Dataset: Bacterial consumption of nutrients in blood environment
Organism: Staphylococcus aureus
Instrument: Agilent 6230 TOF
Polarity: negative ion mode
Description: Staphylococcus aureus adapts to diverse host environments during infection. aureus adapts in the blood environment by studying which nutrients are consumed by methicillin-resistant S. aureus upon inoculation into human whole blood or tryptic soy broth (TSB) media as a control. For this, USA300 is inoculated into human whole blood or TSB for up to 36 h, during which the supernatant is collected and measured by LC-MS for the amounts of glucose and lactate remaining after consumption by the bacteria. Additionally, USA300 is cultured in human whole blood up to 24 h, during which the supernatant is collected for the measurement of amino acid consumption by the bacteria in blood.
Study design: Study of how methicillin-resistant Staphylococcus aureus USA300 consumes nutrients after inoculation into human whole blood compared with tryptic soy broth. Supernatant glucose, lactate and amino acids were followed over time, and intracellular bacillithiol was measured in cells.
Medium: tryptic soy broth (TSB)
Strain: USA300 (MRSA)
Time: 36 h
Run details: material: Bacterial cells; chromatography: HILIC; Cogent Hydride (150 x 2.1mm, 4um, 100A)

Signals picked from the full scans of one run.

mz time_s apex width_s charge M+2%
101.023 70 1.4e4 6 - -
457.164 70 1.2e4 5 - -
613.189 70 1.1e4 7 - -
488.185 70 1.1e4 6 - -
137.967 70 1.0e4 10 - -
247.054 70 9.6e3 8 - -
158.080 71 3.4e4 5 - -
232.031 71 3.2e4 6 - -
206.079 71 2.9e4 5 - -
324.077 71 2.2e4 7 - -
1056.944 71 9.0e3 10 - -
256.041 72 5.0e4 5 - -
57.035 72 1.4e4 10 - -
547.174 72 1.4e4 10 - -
345.965 73 2.0e4 9 - -
130.997 73 1.5e4 10 - -
722.290 74 4.5e4 4 - -
630.142 74 3.9e4 8 - -
855.256 74 2.7e4 5 - -
545.207 74 1.3e4 4 - -
672.236 75 4.3e4 4 - -
207.006 75 4.2e4 8 - -
582.174 75 7.7e3 7 - -
118.998 76 2.8e4 8 - -
205.038 76 2.7e4 5 - -
375.140 76 2.3e4 19 - -
222.021 76 2.1e4 4 - -
149.996 76 2.0e4 5 - -
142.049 76 2.0e4 8 - -
768.340 76 1.9e4 9 - -
355.089 76 1.3e4 7 - -
1053.872 76 1.3e4 14 - -
160.840 76 1.2e4 6 - -
860.312 76 1.2e4 13 1 -
235.043 76 1.1e4 15 - -
312.079 76 1.1e4 14 - -
408.137 76 1.1e4 9 - -
353.086 76 9.5e3 6 - -
664.261 76 8.1e3 7 - -
326.092 76 7.2e3 9 - -
329.069 76 7.1e3 8 - -
72.994 76 6.9e3 6 - -
199.803 77 5.3e4 7 - -
169.023 77 4.9e4 7 - -
434.138 77 3.1e4 20 - -
215.013 77 2.8e4 7 - -
75.008 77 2.7e4 7 - -
140.998 77 2.6e4 6 - -
325.109 77 2.3e4 5 - -
138.861 77 2.0e4 6 - -
171.022 77 1.7e4 6 - -
635.206 77 1.6e4 8 1 -
340.075 77 1.6e4 5 - -
152.989 77 1.5e4 6 - -
1107.047 77 1.4e4 7 - -
631.148 77 1.1e4 6 - -
234.092 77 1.1e4 5 - -
201.801 77 1.1e4 5 - -
882.292 77 8.4e3 7 - -
374.088 77 7.9e3 5 - -
1108.044 78 5.2e4 8 1 -
243.967 78 5.0e4 10 1 -
237.094 78 4.5e4 4 - -
105.018 78 3.8e4 11 - -
201.054 78 2.7e4 6 - -
261.059 78 2.5e4 5 - -
168.022 78 2.1e4 9 - -
172.029 78 1.6e4 6 - -
691.232 78 1.6e4 8 1 -
479.140 78 1.5e4 4 - -
294.115 78 1.4e4 5 - -
657.192 78 1.1e4 6 - -
959.982 78 9.7e3 27 - -
562.191 78 9.4e3 10 - -
570.157 78 6.9e3 4 - -
813.260 78 6.7e3 8 - -
347.080 79 3.2e4 5 - -
231.064 79 2.6e4 8 - -
619.212 79 2.0e4 9 1 -
548.176 79 1.3e4 12 - -
268.104 79 9.8e3 4 - -
206.060 79 9.7e3 7 - -
916.343 79 8.3e3 7 - -
549.187 79 5.9e3 8 - -
787.297 79 5.9e3 7 - -
163.024 80 4.3e4 11 - -
244.084 80 3.5e4 5 - -
306.079 80 2.0e4 12 - -
715.278 80 1.9e4 15 1 -
239.076 80 1.7e4 4 - -
246.991 80 1.5e4 5 - -
345.096 80 1.2e4 8 - -
291.062 80 9.8e3 6 - -
116.925 80 8.7e3 5 - -
1038.006 80 7.0e3 18 - -
102.019 80 6.4e3 6 - -
278.099 81 3.4e4 7 - -
289.099 81 2.7e4 9 - -
207.045 81 1.7e4 13 - -
219.065 81 1.6e4 11 - -
349.096 81 1.4e4 5 - -
401.066 81 1.2e4 6 - -
734.286 81 1.0e4 11 - -
264.934 81 8.9e3 18 - -
773.285 81 8.7e3 11 - -
88.039 81 8.3e3 13 - -
1022.390 81 6.2e3 6 - -
392.127 82 2.5e4 11 - -
160.022 82 1.6e4 12 - -
461.184 82 1.6e4 9 - -
377.154 82 1.3e4 10 - -
369.055 82 1.3e4 4 - -
283.084 82 1.1e4 7 - -
542.186 82 9.8e3 6 - -
260.070 82 9.6e3 8 - -
515.229 82 9.4e3 9 - -
776.326 82 9.0e3 8 - -
602.231 82 7.6e3 13 - -
633.248 82 7.1e3 7 - -
800.331 82 7.1e3 6 - -
320.084 82 6.4e3 12 - -
567.195 82 6.1e3 7 - -
637.218 82 5.7e3 7 - -
362.146 83 2.5e4 10 - -
378.154 83 1.7e4 6 - -
394.123 83 1.3e4 7 - -
525.164 83 1.3e4 9 - -
460.160 83 1.2e4 12 - -
406.129 83 1.1e4 11 - -
382.116 83 7.4e3 5 - -
456.123 83 6.2e3 7 - -
616.230 83 6.2e3 8 - -
588.198 84 3.3e4 11 - -
348.131 84 2.7e4 11 - -
475.198 84 2.0e4 8 - -
299.068 84 1.0e4 5 - -
274.033 84 1.0e4 6 - -
536.177 84 7.6e3 9 - -
872.311 84 7.1e3 5 - -
590.214 84 6.3e3 5 - -
455.212 85 1.9e4 7 - -
441.202 85 6.8e3 6 - -
266.081 86 1.5e4 12 - -
249.964 86 1.1e4 15 - -
114.991 87 3.2e4 18 - -
686.185 87 8.3e3 5 - -
330.058 88 5.0e4 6 - -
383.059 88 4.3e4 8 - -
264.080 88 3.8e4 8 - -
111.013 88 3.5e4 7 - -
339.032 88 3.5e4 7 - -
383.115 88 2.8e4 9 - -
438.123 88 1.1e4 4 - -
600.219 88 5.8e3 8 - -
432.132 89 2.6e4 15 - -
252.989 89 2.6e4 6 - -
190.054 89 2.3e4 9 - -
325.180 89 1.7e4 20 - -
212.033 90 4.7e4 8 - -
254.078 90 4.3e4 14 - -
668.238 90 2.6e4 4 - -
297.062 90 2.0e4 4 - -
214.030 90 1.9e4 8 - -
403.074 90 1.9e4 9 - -
170.044 90 1.8e4 4 - -
237.064 90 1.7e4 6 - -
394.114 90 1.4e4 6 - -
336.991 91 5.1e4 6 - -
491.183 91 3.8e4 7 - -
480.158 91 3.5e4 8 - -
294.995 91 2.9e4 12 - -
305.087 91 2.9e4 8 - -
138.981 91 2.7e4 7 - -
653.218 91 2.6e4 4 1 -
116.034 91 2.3e4 9 - -
304.969 91 2.2e4 4 - -
349.084 91 1.9e4 7 - -
234.988 91 1.6e4 6 - -
207.009 91 1.6e4 8 - -
132.029 92 4.3e4 7 - -
479.145 92 4.2e4 8 - -
535.190 92 3.8e4 4 - -
194.996 92 3.7e4 6 - -
79.957 92 3.6e4 10 - -
427.068 92 3.3e4 6 - -
460.154 92 3.0e4 5 - -
735.284 92 2.9e4 4 - -
466.157 92 2.8e4 8 - -
299.081 92 2.7e4 9 - -
229.040 92 2.3e4 12 - -
184.977 92 2.0e4 4 - -
346.056 92 1.4e4 5 - -
415.175 92 1.4e4 5 - -
461.179 93 4.9e4 4 - -
407.158 93 4.2e4 6 - -
262.060 93 4.1e4 15 - -
768.345 93 4.0e4 5 - -
413.077 93 2.9e4 6 - -
151.006 93 2.8e4 6 - -
387.152 93 2.7e4 5 - -
